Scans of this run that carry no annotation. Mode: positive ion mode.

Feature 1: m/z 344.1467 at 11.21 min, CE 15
#MZ, Rel. Int.
119.036, 7
136.063, 100

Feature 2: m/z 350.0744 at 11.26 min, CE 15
#MZ, Rel. Int.
119.036, 8
120.038, 7
126.025, 4
127.033, 7
136.062, 100
137.065, 86
138.068, 4
185.096, 3

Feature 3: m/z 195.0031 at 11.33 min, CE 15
#MZ, Rel. Int.
108.068, 53
135.046, 62
137.071, 59
149.066, 30
151.056, 100
156.066, 38
176.121, 45
178.048, 35
179.149, 55
192.833, 35

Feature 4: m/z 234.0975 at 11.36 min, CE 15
#MZ, Rel. Int.
110.073, 86
112.038, 100
120.080, 54
125.025, 68
126.055, 89
164.928, 84
178.959, 61
216.080, 62
216.089, 75
219.137, 62

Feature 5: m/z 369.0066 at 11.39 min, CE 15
#MZ, Rel. Int.
124.938, 46
136.061, 12
142.949, 100
156.999, 17
158.044, 14
241.153, 34
250.096, 13
256.975, 24
256.981, 52
369.003, 13

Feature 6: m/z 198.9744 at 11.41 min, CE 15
#MZ, Rel. Int.
107.071, 41
132.073, 46
136.076, 76
153.063, 51
184.236, 100

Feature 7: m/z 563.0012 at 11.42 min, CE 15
#MZ, Rel. Int.
128.954, 100
186.912, 18
234.914, 15
234.920, 13
292.877, 10
316.921, 32
398.835, 9
401.063, 36
401.069, 28
423.047, 16

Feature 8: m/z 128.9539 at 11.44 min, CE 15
#MZ, Rel. Int.
101.933, 15
103.904, 15
104.049, 43
104.867, 100
118.112, 15
119.056, 30
124.129, 16

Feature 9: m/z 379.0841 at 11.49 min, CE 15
#MZ, Rel. Int.
124.938, 31
128.955, 60
164.931, 83
186.913, 85
198.974, 64
206.940, 43
206.945, 14
218.942, 100
228.926, 13
286.991, 63

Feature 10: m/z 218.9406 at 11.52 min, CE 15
#MZ, Rel. Int.
100.966, 37
132.171, 37
148.970, 55
171.163, 35
171.907, 33
174.981, 51
193.003, 39
195.815, 92
201.851, 33
211.034, 100

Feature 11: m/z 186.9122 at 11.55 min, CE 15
#MZ, Rel. Int.
114.092, 32
130.087, 22
132.042, 20
144.139, 27
145.078, 26
174.066, 23
186.910, 100
186.915, 77

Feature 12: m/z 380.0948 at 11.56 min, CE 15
#MZ, Rel. Int.
116.992, 6
124.938, 14
128.954, 100
164.932, 28
186.912, 40
206.941, 24
218.941, 47
286.992, 6
340.877, 16
340.887, 4

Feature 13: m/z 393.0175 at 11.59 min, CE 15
#MZ, Rel. Int.
124.938, 28
128.954, 5
142.949, 74
159.028, 23
181.010, 100
182.016, 4
238.969, 4
256.979, 53
291.067, 5
393.019, 18

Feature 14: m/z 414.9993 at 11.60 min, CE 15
#MZ, Rel. Int.
128.954, 9
142.949, 4
164.930, 41
181.010, 100
182.013, 6
202.992, 7
313.052, 40
314.055, 3
415.000, 14

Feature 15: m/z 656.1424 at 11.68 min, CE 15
#MZ, Rel. Int.
128.954, 5
164.931, 4
211.997, 69
296.018, 8
347.093, 7
407.115, 5
467.136, 100
468.141, 16
509.978, 10
656.142, 64

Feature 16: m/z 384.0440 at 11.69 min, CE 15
#MZ, Rel. Int.
174.014, 48
186.910, 38
189.023, 84
189.028, 100
217.056, 71
225.025, 31
243.038, 37
300.058, 26
318.061, 33
318.070, 40

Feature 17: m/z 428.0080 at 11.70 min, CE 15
#MZ, Rel. Int.
119.036, 6
136.062, 100
137.065, 6

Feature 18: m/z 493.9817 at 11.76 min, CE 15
#MZ, Rel. Int.
124.938, 11
142.949, 8
164.930, 10
180.027, 7
290.085, 8
374.024, 100
375.026, 13
392.034, 23
475.972, 10
493.981, 9

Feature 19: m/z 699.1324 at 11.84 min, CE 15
#MZ, Rel. Int.
123.080, 43
136.062, 50
189.025, 30
360.078, 42
361.072, 14
392.048, 16
426.038, 31
428.034, 19
570.090, 27
699.132, 100

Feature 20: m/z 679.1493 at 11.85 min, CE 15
#MZ, Rel. Int.
167.042, 17
237.085, 34
338.095, 47
404.058, 21
405.059, 37
406.054, 63
493.083, 19
549.109, 69
550.107, 91
679.146, 100

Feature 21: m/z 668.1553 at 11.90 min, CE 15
#MZ, Rel. Int.
122.072, 37
288.065, 23
297.084, 24
363.087, 15
395.061, 30
521.102, 9
539.114, 100
540.115, 17
541.110, 11
668.151, 13

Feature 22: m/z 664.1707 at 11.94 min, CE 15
#MZ, Rel. Int.
177.033, 11
231.044, 13
293.099, 35
437.152, 100
438.155, 18
439.150, 9
535.129, 11
566.194, 48
567.197, 11
664.170, 21

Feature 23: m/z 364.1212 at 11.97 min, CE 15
#MZ, Rel. Int.
123.044, 4
124.037, 14
125.041, 5
142.089, 5
143.032, 100
151.040, 10
156.015, 5
156.994, 4
244.080, 51
364.120, 80

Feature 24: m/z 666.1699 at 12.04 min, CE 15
#MZ, Rel. Int.
231.045, 24
293.099, 20
294.101, 25
295.098, 20
438.155, 82
439.150, 100
567.196, 46
568.192, 56
569.195, 19
666.169, 40

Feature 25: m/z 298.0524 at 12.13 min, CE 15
#MZ, Rel. Int.
112.087, 76
113.033, 62
127.059, 78
131.046, 100
140.073, 67
147.056, 71
177.032, 95
204.199, 96
243.098, 86
280.871, 81

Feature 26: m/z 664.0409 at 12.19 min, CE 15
#MZ, Rel. Int.
136.063, 51
200.931, 18
293.099, 26
312.048, 26
314.964, 100
334.030, 36
437.150, 89
450.016, 66
450.024, 31
566.188, 29

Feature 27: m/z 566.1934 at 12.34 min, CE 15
#MZ, Rel. Int.
136.063, 39
142.086, 25
231.044, 60
293.100, 58
305.000, 26
347.092, 41
365.106, 29
437.151, 100
467.133, 32
566.188, 34

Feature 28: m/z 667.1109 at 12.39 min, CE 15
#MZ, Rel. Int.
136.063, 16
209.055, 25
278.074, 23
296.086, 52
362.045, 23
394.016, 37
409.029, 26
538.068, 74
538.079, 23
667.109, 100

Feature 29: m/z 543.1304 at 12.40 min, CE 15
#MZ, Rel. Int.
129.106, 4
136.061, 10
138.056, 5
226.973, 3
240.133, 5
252.139, 4
448.707, 6
468.158, 3
510.178, 3
543.128, 100

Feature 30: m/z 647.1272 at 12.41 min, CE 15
#MZ, Rel. Int.
136.063, 46
153.068, 21
162.023, 17
187.056, 17
231.048, 41
314.965, 23
365.102, 16
526.173, 18
527.158, 100
528.163, 29

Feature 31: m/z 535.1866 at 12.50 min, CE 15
#MZ, Rel. Int.
136.062, 4
139.033, 4
153.065, 5
155.081, 9
185.038, 41
199.071, 7
231.044, 100
232.045, 5
265.032, 7
409.084, 4

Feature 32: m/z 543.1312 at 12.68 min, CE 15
#MZ, Rel. Int.
542.142, 1
542.152, 1
543.131, 100

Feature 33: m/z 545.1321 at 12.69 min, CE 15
#MZ, Rel. Int.
136.064, 3
137.071, 2
227.112, 2
267.045, 3
342.156, 2
397.150, 1
480.794, 2
502.195, 1
534.598, 2
545.133, 100

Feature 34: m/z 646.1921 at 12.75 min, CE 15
#MZ, Rel. Int.
136.063, 11
142.027, 100
227.102, 4
321.124, 4
347.094, 3
365.111, 3
508.003, 3
527.144, 11
527.159, 50
528.157, 11

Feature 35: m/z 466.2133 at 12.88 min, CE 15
#MZ, Rel. Int.
112.077, 12
197.092, 25
225.088, 21
243.097, 33
304.160, 10
311.135, 30
346.172, 100
347.175, 16
430.191, 8
466.214, 26

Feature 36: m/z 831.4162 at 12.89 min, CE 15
#MZ, Rel. Int.
207.033, 21
221.086, 46
266.999, 29
281.045, 18
281.052, 49
282.052, 18
341.016, 42
355.069, 100
356.071, 32
400.985, 17

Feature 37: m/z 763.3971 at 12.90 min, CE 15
#MZ, Rel. Int.
120.082, 93
129.104, 100
191.086, 80
626.299, 57
628.827, 76
657.670, 76
692.329, 55
704.550, 53
759.393, 68
763.408, 81

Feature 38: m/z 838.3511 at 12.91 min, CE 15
#MZ, Rel. Int.
173.129, 56
662.836, 65
695.000, 63
704.354, 56
774.688, 70
797.407, 100
805.161, 54
823.383, 54
831.892, 58
835.917, 63

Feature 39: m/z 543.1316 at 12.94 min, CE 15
#MZ, Rel. Int.
110.042, 12
120.053, 17
129.149, 7
136.062, 9
224.928, 9
245.969, 7
343.787, 8
373.125, 7
404.990, 8
543.131, 100

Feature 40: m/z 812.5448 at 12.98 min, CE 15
#MZ, Rel. Int.
115.086, 54
120.082, 100
129.103, 53
136.077, 55
684.124, 54
723.364, 76
765.681, 60
791.787, 70
793.388, 62
800.472, 65

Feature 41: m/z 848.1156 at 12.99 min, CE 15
#MZ, Rel. Int.
120.080, 90
129.103, 92
136.078, 73
428.219, 71
537.314, 60
768.248, 66
788.236, 61
816.249, 84
831.415, 74
841.494, 100

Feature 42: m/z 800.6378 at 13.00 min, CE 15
#MZ, Rel. Int.
136.077, 78
202.098, 65
278.145, 66
329.231, 100
629.193, 64
717.076, 74
758.361, 60
762.069, 67
788.757, 60
794.888, 80

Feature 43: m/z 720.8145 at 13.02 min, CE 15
#MZ, Rel. Int.
108.110, 53
112.040, 54
115.053, 80
133.061, 67
150.134, 65
163.094, 66
184.073, 61
185.094, 100
256.130, 77
286.117, 60

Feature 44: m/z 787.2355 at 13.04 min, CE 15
#MZ, Rel. Int.
129.103, 3
169.095, 2
184.075, 4
230.111, 1
686.198, 1
716.349, 2
749.892, 1
762.467, 1
769.235, 2
787.237, 100

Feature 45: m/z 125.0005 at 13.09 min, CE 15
#MZ, Rel. Int.
105.265, 86
107.060, 65
125.000, 100

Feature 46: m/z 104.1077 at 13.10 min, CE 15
#MZ, Rel. Int.
104.106, 100

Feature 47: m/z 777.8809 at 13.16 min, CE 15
#MZ, Rel. Int.
119.978, 100
121.001, 49
129.831, 64
150.173, 63
182.051, 53
196.212, 72
227.066, 58
245.077, 57
288.121, 52
317.657, 53

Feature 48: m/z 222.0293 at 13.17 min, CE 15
#MZ, Rel. Int.
104.107, 79
122.061, 59
123.016, 59
125.101, 100
136.072, 62
141.028, 76
166.977, 65
191.006, 75
193.982, 53
207.050, 65

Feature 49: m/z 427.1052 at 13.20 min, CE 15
#MZ, Rel. Int.
136.063, 99
137.066, 6
140.943, 9
158.951, 34
166.957, 7
184.968, 46
244.040, 100
245.040, 7
246.039, 13
350.020, 15

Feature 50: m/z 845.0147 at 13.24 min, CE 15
#MZ, Rel. Int.
110.072, 100
129.102, 61
684.216, 54
780.394, 49
781.090, 57
835.815, 47
835.837, 50
840.174, 50
841.722, 87
842.596, 47

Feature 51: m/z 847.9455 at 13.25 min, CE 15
#MZ, Rel. Int.
110.071, 43
129.104, 100
723.204, 38
751.409, 67
805.079, 40
816.456, 37
821.741, 42
840.188, 43
841.263, 39
844.926, 40

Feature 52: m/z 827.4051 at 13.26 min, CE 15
#MZ, Rel. Int.
110.072, 31
129.102, 100
727.124, 30
730.393, 29
732.977, 31
781.113, 41
806.340, 29
807.374, 32
807.717, 29
822.658, 42

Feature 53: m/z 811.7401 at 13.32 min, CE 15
#MZ, Rel. Int.
110.072, 18
129.102, 11
136.063, 13
136.078, 9
248.952, 13
779.456, 13
793.897, 19
798.440, 9
806.074, 9
811.739, 100

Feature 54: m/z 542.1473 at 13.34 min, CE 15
#MZ, Rel. Int.
110.072, 3
260.050, 2
286.340, 3
321.056, 12
321.065, 5
414.208, 2
422.100, 3
422.111, 6
426.176, 4
542.146, 100

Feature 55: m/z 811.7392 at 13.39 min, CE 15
#MZ, Rel. Int.
110.071, 96
129.102, 99
136.062, 59
581.409, 53
592.554, 62
747.872, 52
763.633, 100
771.850, 64
796.406, 53
808.898, 69

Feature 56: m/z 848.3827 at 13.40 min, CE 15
#MZ, Rel. Int.
110.073, 74
129.103, 70
150.114, 47
708.091, 54
718.367, 63
764.140, 53
804.969, 100
810.382, 66
837.037, 77
846.502, 49

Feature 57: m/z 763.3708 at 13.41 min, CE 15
#MZ, Rel. Int.
110.072, 100
120.081, 91
136.063, 57
226.119, 58
227.069, 56
495.221, 57
721.115, 56
746.523, 78
755.655, 63
761.581, 60

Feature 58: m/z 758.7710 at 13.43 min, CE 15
#MZ, Rel. Int.
110.072, 17
129.102, 15
147.067, 31
221.086, 24
281.051, 100
282.050, 16
341.016, 23
717.729, 15
728.262, 17
756.833, 22

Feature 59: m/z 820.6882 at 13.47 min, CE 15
#MZ, Rel. Int.
110.072, 100
129.102, 52
745.759, 26
758.957, 29
777.393, 25
777.767, 42
792.131, 28
813.794, 26
814.049, 42
814.701, 29

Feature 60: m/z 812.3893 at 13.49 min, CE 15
#MZ, Rel. Int.
110.073, 81
129.100, 64
129.104, 100
136.078, 61
169.096, 81
772.889, 82
775.372, 74
780.240, 60
805.557, 63
812.385, 63

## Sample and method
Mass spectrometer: Waters SYNAPT G2-S
